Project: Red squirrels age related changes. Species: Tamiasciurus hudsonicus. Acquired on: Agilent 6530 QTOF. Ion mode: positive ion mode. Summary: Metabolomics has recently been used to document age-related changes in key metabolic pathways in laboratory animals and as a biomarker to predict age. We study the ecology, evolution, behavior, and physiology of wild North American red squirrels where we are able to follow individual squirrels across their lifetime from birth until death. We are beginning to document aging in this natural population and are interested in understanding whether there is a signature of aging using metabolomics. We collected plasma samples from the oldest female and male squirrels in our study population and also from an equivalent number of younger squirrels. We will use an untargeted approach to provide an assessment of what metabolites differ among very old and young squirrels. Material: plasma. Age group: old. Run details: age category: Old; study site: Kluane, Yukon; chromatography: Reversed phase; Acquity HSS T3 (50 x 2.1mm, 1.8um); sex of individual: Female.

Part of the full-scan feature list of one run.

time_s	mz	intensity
949	337.237	3.3e3
951	235.164	6.0e3
951	267.159	3.5e3
954	143.960	5.8e3
955	359.198	1.7e4
955	272.186	5.6e3
956	255.160	1.8e4
956	274.184	1.3e4
956	247.132	2.8e3
958	237.147	3.8e3
963	381.227	4.2e3
963	271.088	6.6e3
963	403.210	5.3e3
963	295.184	3.0e3
964	223.133	8.7e3
964	209.116	8.6e3
964	133.557	5.4e3
964	245.116	5.4e3
964	279.159	4.5e3
965	225.147	3.4e3
966	255.165	3.9e3
967	325.166	4.0e3
967	139.965	3.5e3
968	207.136	5.0e3
969	527.210	7.9e3
969	355.224	5.4e3
970	237.147	6.6e3
970	311.184	9.3e3
971	223.163	5.4e3
971	566.281	3.8e3
972	241.178	3.9e3
975	265.171	3.0e3
977	309.115	6.8e3
977	287.132	5.7e3
977	142.966	5.4e3
978	250.178	1.5e4
980	149.004	3.0e3
981	515.299	3.9e3
982	421.268	3.2e3
983	777.693	3.7e3
987	384.275	7.6e3
988	291.158	8.6e3
988	590.310	4.7e3
988	233.153	2.9e3
993	211.133	3.0e3
993	309.121	4.2e3
994	171.138	3.0e3
995	193.121	4.1e3
998	387.181	1.5e4
999	404.208	8.1e3
1001	223.166	6.4e3
1001	773.320	4.4e3
1002	295.154	7.3e3
1002	301.202	6.2e3
1003	237.173	5.8e3
1004	253.142	1.4e4
1004	195.138	1.1e4
1004	227.165	1.0e4
1004	213.149	8.1e3
1004	235.132	6.8e3
1005	263.128	1.7e4
1005	271.092	3.8e3
1006	194.118	8.9e3
1006	401.247	5.0e3
1006	347.186	3.1e3
1007	277.143	6.5e3
1007	255.161	4.3e3
1008	223.165	1.3e4
1008	552.330	5.0e3
1008	201.185	4.9e3
1008	584.356	4.4e3
1008	295.182	3.6e3
1009	273.148	4.6e3
1009	197.096	4.1e3
1009	251.165	3.7e3
1010	183.175	3.0e3
1012	231.139	5.8e3
1013	279.157	1.4e4
1013	271.132	8.4e3
1013	257.174	3.7e3
1013	281.173	5.5e3
1013	257.116	3.4e3
1014	235.134	4.9e3
1014	239.163	3.4e3
1015	249.149	3.6e3
1016	201.185	4.5e3
1017	206.121	3.5e3
1017	353.231	9.6e3
1017	183.173	2.8e3
1018	552.329	4.4e3
1018	295.223	2.8e3
1020	362.218	5.0e3
1021	169.159	6.8e3
1021	192.074	4.4e3
1021	327.184	3.2e3
1023	584.356	3.9e3
1025	337.237	4.0e3
1025	324.243	4.0e3
1026	227.164	1.4e4
1026	245.175	9.4e3
